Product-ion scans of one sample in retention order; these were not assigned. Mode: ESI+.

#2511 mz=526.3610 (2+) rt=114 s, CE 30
868.560: 9, 857.807: 6, 736.454: 6, 619.773: 6, 585.381: 7, 526.363: 100, 476.820: 17, 476.321: 24, 376.271: 7, 375.769: 37, 349.033: 6, 335.231: 12, 334.730: 21, 327.200: 8, 253.124: 6, 219.153: 5, 202.108: 6, 184.169: 12, 123.117: 8

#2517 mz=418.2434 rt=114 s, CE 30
323.265: 82, 319.662: 64, 211.224: 72, 184.072: 58, 123.081: 79, 113.059: 68, 88.112: 100, 58.028: 67

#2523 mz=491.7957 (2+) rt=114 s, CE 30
680.885: 42, 391.746: 41, 384.734: 48, 363.175: 69, 216.123: 55, 202.108: 76, 123.117: 100, 119.086: 52, 104.612: 39

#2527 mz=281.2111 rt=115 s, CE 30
151.029: 82, 150.026: 56, 149.023: 41, 109.101: 27, 104.992: 100, 58.976: 29

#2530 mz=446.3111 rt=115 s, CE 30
446.316: 93, 121.100: 39, 102.128: 33, 88.112: 100

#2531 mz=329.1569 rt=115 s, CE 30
329.161: 90, 255.120: 90, 231.099: 100, 230.095: 94, 108.078: 74, 82.063: 82, 65.936: 70

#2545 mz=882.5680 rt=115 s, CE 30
882.568: 35, 782.474: 4, 499.301: 7, 467.346: 4, 403.222: 3, 367.258: 3, 302.194: 3, 298.201: 11, 285.178: 7, 216.123: 6, 184.170: 13, 184.073: 100, 166.160: 4, 141.848: 3, 123.116: 3

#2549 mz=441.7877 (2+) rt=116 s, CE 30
567.636: 29, 441.788: 70, 338.593: 29, 334.727: 86, 284.683: 100, 284.180: 35, 216.123: 41, 195.102: 34, 123.117: 46, 119.085: 28, 105.831: 26

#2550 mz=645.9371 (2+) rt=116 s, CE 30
1108.716: 8, 1107.704: 10, 869.563: 10, 868.556: 18, 825.526: 8, 824.530: 6, 645.937: 100, 596.895: 5, 595.894: 9, 585.377: 9, 517.358: 13, 495.845: 15, 495.338: 21, 485.285: 10, 477.318: 6, 476.820: 20, 476.319: 26, 454.807: 9, 454.307: 10, 423.325: 6, 418.408: 5, 385.271: 5, 376.265: 9, 375.765: 27, 342.247: 7, 341.244: 21, 334.727: 19, 325.722: 7, 285.183: 9, 284.682: 5, 284.183: 9, 202.108: 16, 184.169: 20, 184.073: 22, 166.159: 8, 140.143: 23

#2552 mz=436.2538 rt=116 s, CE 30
410.725: 83, 401.990: 100, 135.867: 92, 85.105: 86

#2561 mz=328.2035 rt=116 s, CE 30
230.093: 100, 185.071: 9, 174.032: 30, 84.095: 10, 79.920: 11, 54.948: 9

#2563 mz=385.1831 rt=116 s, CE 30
137.058: 81, 123.041: 92, 109.065: 100

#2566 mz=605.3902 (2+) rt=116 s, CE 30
1142.620: 14, 1060.279: 15, 1026.610: 30, 694.404: 14, 605.397: 100, 567.364: 18, 498.829: 18, 498.328: 20, 454.799: 17, 216.124: 44, 202.106: 21, 184.074: 47, 138.458: 15

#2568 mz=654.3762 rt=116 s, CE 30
607.656: 3, 184.073: 100, 159.303: 3, 86.096: 3, 73.587: 3

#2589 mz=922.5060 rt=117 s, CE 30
184.073: 100, 104.107: 3

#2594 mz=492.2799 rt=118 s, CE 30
363.173: 100, 288.099: 52, 223.411: 52, 141.406: 46, 102.800: 53, 85.658: 57, 61.536: 49

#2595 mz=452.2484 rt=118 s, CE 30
390.549: 89, 168.635: 70, 144.874: 92, 112.050: 85, 97.065: 100, 90.395: 74, 89.483: 88

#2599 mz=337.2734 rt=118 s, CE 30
337.277: 72, 323.873: 63, 319.264: 59, 249.184: 96, 176.044: 57, 123.117: 72, 122.055: 100, 121.102: 64

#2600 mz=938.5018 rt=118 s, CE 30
453.935: 3, 327.991: 2, 185.078: 3, 184.073: 100, 104.107: 3

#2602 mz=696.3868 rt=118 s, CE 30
418.393: 4, 318.261: 4, 273.197: 4, 202.107: 6, 189.906: 4, 184.073: 100, 82.018: 4

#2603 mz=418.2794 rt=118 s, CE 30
316.291: 54, 258.241: 56, 213.864: 48, 113.061: 57, 97.064: 93, 88.112: 100, 74.097: 68, 56.903: 58

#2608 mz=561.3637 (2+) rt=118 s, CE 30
982.581: 5, 825.529: 12, 824.526: 27, 699.405: 10, 561.364: 100, 542.352: 4, 541.348: 15, 499.300: 8, 495.846: 9, 495.343: 17, 485.286: 15, 454.805: 10, 454.303: 21, 433.285: 4, 432.782: 7, 423.321: 8, 391.743: 6, 367.258: 4, 354.256: 6, 353.754: 15, 341.243: 24, 325.722: 12, 313.216: 17, 312.714: 59, 298.201: 26, 285.182: 7, 284.185: 12, 258.170: 5, 217.126: 4, 216.123: 50, 212.164: 7, 202.107: 31, 171.125: 9, 166.159: 13, 140.143: 21, 123.117: 31

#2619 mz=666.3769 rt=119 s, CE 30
666.376: 3, 184.073: 100, 86.096: 4

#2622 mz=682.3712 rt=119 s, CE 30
185.075: 2, 184.073: 100, 86.096: 3

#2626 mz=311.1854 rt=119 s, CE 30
311.188: 100, 111.116: 83, 109.022: 75, 87.092: 70, 69.070: 75

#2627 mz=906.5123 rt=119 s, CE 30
888.517: 2, 184.073: 100, 125.000: 3, 104.107: 2

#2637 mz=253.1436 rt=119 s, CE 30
189.126: 75, 123.080: 100, 111.001: 76, 107.086: 96

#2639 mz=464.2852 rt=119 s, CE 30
323.258: 100, 216.123: 15, 123.116: 12, 121.101: 14

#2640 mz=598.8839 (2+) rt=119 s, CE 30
1012.599: 28, 975.908: 12, 868.555: 29, 635.904: 14, 598.886: 100, 485.288: 26, 477.325: 14, 476.822: 33, 476.317: 44, 385.268: 15, 375.763: 19, 328.212: 20, 246.133: 93, 202.108: 26, 154.230: 12

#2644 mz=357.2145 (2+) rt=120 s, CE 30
416.226: 22, 393.556: 22, 357.210: 29, 250.657: 42, 250.154: 100, 216.123: 66, 202.108: 44, 159.064: 26, 158.671: 21, 143.094: 81, 123.117: 39, 123.042: 23

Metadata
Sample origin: Caenorhabditis elegans
Instrument: Thermo Orbitrap ID-X Tribrid
Method: positive mode lipidomics, C18
Medium: NGM plates with OP50, 51 mM NaCl
Material: whole worms (day 1 adults)
Genotype: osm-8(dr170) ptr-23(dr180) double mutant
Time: day 1 adult
Run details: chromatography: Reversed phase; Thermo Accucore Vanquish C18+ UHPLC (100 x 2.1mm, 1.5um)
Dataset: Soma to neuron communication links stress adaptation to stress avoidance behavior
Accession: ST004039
